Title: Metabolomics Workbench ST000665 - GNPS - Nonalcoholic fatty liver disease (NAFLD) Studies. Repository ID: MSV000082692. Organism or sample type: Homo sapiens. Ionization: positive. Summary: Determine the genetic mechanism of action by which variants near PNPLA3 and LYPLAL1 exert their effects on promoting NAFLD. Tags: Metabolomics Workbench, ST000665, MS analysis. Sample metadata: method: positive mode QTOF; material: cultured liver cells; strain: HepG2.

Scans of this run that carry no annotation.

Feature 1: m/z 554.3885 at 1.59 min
184.073	40
313.273	2
478.329	5
496.337	100
554.385	12

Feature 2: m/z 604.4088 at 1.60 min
184.073	36
528.341	3
544.334	6
546.354	100
604.411	12

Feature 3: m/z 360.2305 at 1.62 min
100.118	5
105.034	15
117.084	3
131.082	3
163.078	100
205.097	24
207.115	14
268.301	12
293.204	16
299.187	16
300.199	63
301.202	16
315.175	8
342.241	26
342.262	22
360.232	91

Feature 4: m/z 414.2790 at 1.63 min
83.086	3
100.113	24
121.064	6
133.086	2
165.093	5
209.117	2
271.154	26
287.235	3
291.233	4
293.179	36
294.183	100
311.190	4
312.192	18
353.204	6
354.203	21
379.284	4
397.294	31
414.281	5

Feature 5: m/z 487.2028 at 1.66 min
146.874	5
148.889	6
232.983	47
250.995	13
291.165	1
293.178	7
324.913	4
367.194	39
427.010	6
445.033	2
487.208	100

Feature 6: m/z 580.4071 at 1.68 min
184.074	58
504.342	5
522.356	100
580.409	14

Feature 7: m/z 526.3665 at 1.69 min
81.070	4
86.096	3
88.042	3
120.967	11
133.084	4
164.007	14
173.130	4
184.075	21
185.078	16
186.080	23
187.081	10
188.082	3
271.246	3
272.260	77
327.204	14
332.320	8
341.307	29
363.294	35
385.272	23
385.297	5
403.281	8
421.272	4
483.248	100
508.297	7
508.314	5
508.350	3
524.612	4
526.368	92

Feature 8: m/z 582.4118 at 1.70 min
184.073	34
185.076	13
186.077	9
506.348	4
523.360	14
524.359	100
582.413	11

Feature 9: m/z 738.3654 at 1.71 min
146.982	3
339.289	4
485.262	21
544.336	100
738.366	13

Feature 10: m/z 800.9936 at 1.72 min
104.107	4
146.980	2
184.072	4
240.099	4
293.176	2
475.211	2
485.262	7
486.263	6
487.188	3
487.210	3
487.226	5
487.275	6
496.334	2
522.344	2
523.340	4
528.337	2
540.323	6
544.318	3
544.345	11
544.374	2
545.335	15
545.353	13
546.339	30
547.340	2
547.408	10
553.328	3
741.454	2
800.998	100

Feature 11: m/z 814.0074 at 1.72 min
104.105	1
162.949	2
184.078	3
236.985	1
240.101	1
372.196	1
445.198	1
496.336	2
501.235	3
504.279	3
541.317	1
541.342	4
544.336	4
545.341	1
546.350	2
553.327	7
560.280	2
560.309	11
560.339	2
561.308	2
562.312	1
581.183	1
620.310	1
684.286	3
754.306	2
754.325	8
754.361	2
814.001	100

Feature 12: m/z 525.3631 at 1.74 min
86.096	1
87.101	1
125.000	2
184.072	34
185.076	18
186.076	27
187.080	6
289.293	1
339.291	2
507.353	5
523.695	1
525.363	100

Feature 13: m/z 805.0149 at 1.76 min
146.979	2
184.075	5
339.289	3
485.261	21
485.292	3
486.269	3
518.336	3
522.352	10
544.334	100
545.330	9
545.355	5
546.360	7
560.305	4
562.295	3
805.004	33

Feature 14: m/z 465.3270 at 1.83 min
59.062	100
125.115	6
133.102	3
285.171	15
343.199	13
344.202	16
345.198	57
345.224	3

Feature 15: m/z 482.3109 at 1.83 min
195.036	4
283.179	5
288.290	65
310.303	2
339.292	21
340.295	18
341.296	95
464.304	14
465.380	4
482.315	100

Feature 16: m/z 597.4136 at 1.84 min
184.076	3
232.982	5
343.195	96
361.207	3
456.339	5
510.352	4
537.225	100
537.406	2
538.235	3
555.228	8
597.410	15

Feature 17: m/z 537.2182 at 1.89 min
148.890	3
184.070	2
195.037	1
198.095	1
232.982	10
250.993	1
343.194	48
417.150	2
477.184	19
495.199	2
537.223	100

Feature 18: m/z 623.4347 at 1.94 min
184.073	5
331.193	7
343.195	100
361.208	2
429.262	11
524.360	4

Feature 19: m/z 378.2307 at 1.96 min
100.114	5
201.045	3
256.967	4
279.094	38
319.194	100
320.203	3
337.175	9
337.200	8

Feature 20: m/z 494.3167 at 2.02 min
116.968	14
134.979	2
184.074	3
195.036	100
282.279	6
300.288	4
353.304	5
494.320	23

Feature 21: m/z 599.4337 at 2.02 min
282.278	11
300.290	8
319.194	100
331.194	8
337.206	10
599.432	52

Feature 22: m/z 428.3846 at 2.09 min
59.062	8
100.113	13
293.181	3
294.179	6
307.194	30
308.196	100
309.204	4
325.211	3
326.208	13
367.213	3
368.218	25
368.264	2
369.208	70
370.213	5
411.336	3

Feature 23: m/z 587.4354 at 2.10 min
195.037	10
307.189	7
319.193	100
337.205	14
392.299	4
393.321	5
527.171	2
527.197	14
587.434	52

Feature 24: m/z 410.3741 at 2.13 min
59.063	57
71.087	2
71.104	2
113.132	6
115.074	5
149.024	56
167.035	8
261.152	4
279.160	4
309.201	4
327.199	2
335.298	2
351.268	1
352.321	2
369.206	11
369.232	1
375.254	8
387.217	2
393.226	21
410.376	100

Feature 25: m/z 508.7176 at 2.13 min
95.085	13
104.111	14
181.027	13
184.073	64
195.036	44
217.038	10
238.998	5
282.275	34
366.302	19
366.315	13
367.305	100
367.326	26
367.353	6
379.165	29
435.230	31
449.202	14
491.298	55

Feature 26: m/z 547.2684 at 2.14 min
59.062	9
116.968	11
125.006	4
184.073	34
185.074	6
195.035	47
196.037	16
217.017	100
218.021	16
232.978	8
324.912	17
353.247	5
427.011	23
427.145	6
427.201	6
427.241	16
445.031	21
465.186	14
483.201	8
487.033	11
487.201	3
488.286	5
547.270	54

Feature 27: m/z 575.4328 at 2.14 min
100.113	2
184.075	14
185.081	2
195.038	6
282.274	2
301.309	2
307.194	100
319.191	4
325.206	15
351.244	2
381.223	5
381.251	2
381.302	2
471.236	6
512.272	11
514.229	2
515.213	9
516.184	3
516.266	3
533.344	5
539.343	3
557.339	4

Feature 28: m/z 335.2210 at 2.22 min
99.063	4
225.218	2
226.223	2
256.958	1
261.239	4
300.260	7
317.217	1
317.267	3
318.273	7
335.220	100

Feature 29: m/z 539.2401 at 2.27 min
122.073	1
146.871	1
148.893	2
184.072	2
195.031	2
232.985	11
250.997	3
299.199	1
345.211	30
367.196	2
377.196	1
418.278	3
419.215	1
419.228	2
437.240	1
443.141	1
478.237	7
478.964	2
479.157	9
479.221	1
479.248	1
479.268	1
479.288	3
497.139	1
497.161	2
503.196	1
522.188	1
539.239	100

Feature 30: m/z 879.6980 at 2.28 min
293.183	4
367.213	5
562.225	2
623.453	100
819.533	3
819.572	5
879.708	18

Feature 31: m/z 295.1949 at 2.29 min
56.968	1
71.954	1
116.968	8
117.972	1
134.979	1
195.036	12
196.039	4
225.118	1
237.084	10
252.954	1
276.985	1
295.195	100

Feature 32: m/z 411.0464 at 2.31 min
217.018	100
310.170	4
351.228	16
411.045	16

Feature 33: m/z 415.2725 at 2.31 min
295.194	100
303.085	2
313.206	20
355.218	19
373.232	4
397.313	2
415.268	2

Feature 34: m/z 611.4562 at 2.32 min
294.991	3
295.194	100
313.206	24
317.250	2
345.213	3
355.190	4
355.213	5
417.216	4
489.229	7
491.232	12
551.437	87
569.444	3
576.511	2
593.384	2
611.454	18

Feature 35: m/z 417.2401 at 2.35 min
59.059	12
121.103	10
185.130	6
213.166	4
251.185	5
287.206	10
297.195	50
300.161	5
339.305	11
345.215	26
353.324	78
357.192	12
357.206	6
357.230	23
371.333	12
381.310	58
381.335	24
399.326	100
400.258	18

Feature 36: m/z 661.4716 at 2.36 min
345.209	100
363.223	8
405.234	6
601.448	39
661.480	14

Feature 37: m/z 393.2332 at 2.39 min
59.065	3
71.086	2
113.129	2
116.966	3
121.029	3
149.022	17
167.032	5
195.035	7
217.019	54
218.127	3
290.263	8
293.184	4
306.926	14
333.209	100
335.294	3
335.315	3
350.983	2
351.004	5
351.225	7
352.228	4
358.295	6
358.316	7
376.252	13
376.271	11

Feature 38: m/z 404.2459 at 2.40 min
55.055	2
102.092	4
170.998	2
211.027	3
277.220	5
312.326	65
331.163	3
344.117	4
345.210	100
346.211	15
351.250	6
363.184	10
363.213	24
369.226	3
369.270	7
369.303	10
386.336	6
387.268	5

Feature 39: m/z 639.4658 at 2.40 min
184.073	3
296.295	3
303.314	4
321.207	7
322.218	5
333.213	16
339.202	3
345.211	100
363.223	6
486.267	9
501.369	4
579.323	8
581.394	5
603.459	4

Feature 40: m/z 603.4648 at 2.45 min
321.211	100
339.222	18
603.466	50

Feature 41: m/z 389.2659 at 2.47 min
116.968	34
134.977	4
195.036	100
329.198	2
371.054	18
389.264	13

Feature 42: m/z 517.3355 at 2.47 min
116.968	20
134.977	3
177.027	7
194.054	4
195.036	100
218.050	2
233.983	4
235.076	69
235.104	2
336.187	4
355.125	3
357.171	6
416.145	3
457.135	4
458.270	5
458.298	3
459.280	53
459.328	2
474.273	9
476.199	11
499.360	2
517.335	64

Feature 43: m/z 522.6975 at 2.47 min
86.097	3
104.108	5
125.001	6
136.929	4
184.073	100
192.956	3
290.927	2
341.304	3
358.667	2
459.217	22
460.220	4
462.233	4
477.226	12
491.793	8
492.301	3
500.802	13
501.295	3
504.334	6
504.357	5
506.363	8

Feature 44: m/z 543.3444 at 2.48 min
104.108	7
162.945	2
163.016	1
184.074	1
192.958	1
236.987	1
240.099	2
260.922	1
290.931	1
323.231	1
341.309	4
346.014	1
376.024	1
441.161	1
447.220	2
447.283	1
459.218	5
477.245	2
483.201	1
483.220	1
484.261	1
503.238	1
504.820	1
506.293	4
506.359	12
513.807	6
541.612	3
543.346	100

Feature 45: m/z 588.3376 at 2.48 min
86.097	1
146.979	3
184.072	1
195.038	1
217.021	1
304.994	1
305.243	34
306.245	30
323.249	2
383.328	1
405.299	3
425.325	1
447.284	1
447.307	5
468.218	1
471.324	1
528.361	1
529.268	17
529.304	3
530.221	2
530.317	1
545.280	7
588.344	100

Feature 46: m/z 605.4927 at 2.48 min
321.209	63
322.214	100
323.214	92
339.220	8
340.222	19
341.226	15
433.773	3
434.286	3
547.348	2

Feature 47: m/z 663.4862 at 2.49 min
321.210	100
339.221	18
381.230	10
603.465	86
663.480	11

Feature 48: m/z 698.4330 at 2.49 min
146.986	1
184.072	1
321.212	4
339.219	1
416.154	1
443.248	1
461.236	1
461.263	3
487.277	1
493.371	1
504.305	10
515.371	19
524.361	2
546.347	6
556.349	1
556.818	1
556.847	1
557.342	1
638.501	1
639.366	19
655.362	1
667.453	1
696.182	1
696.209	2
698.430	100

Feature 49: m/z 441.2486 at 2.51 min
321.211	100
339.222	16
381.233	15

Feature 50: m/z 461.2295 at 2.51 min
118.920	6
136.932	12
195.035	3
321.210	100
322.206	5
339.216	11
341.318	5
360.176	4
403.206	4
419.153	3
419.188	45
437.209	3

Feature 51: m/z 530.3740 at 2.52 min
104.108	4
122.073	1
131.010	1
161.019	3
164.009	1
184.077	1
334.171	1
341.303	4
347.312	2
367.317	3
409.298	1
427.280	7
453.286	1
470.171	1
471.307	48
487.282	4
530.379	100
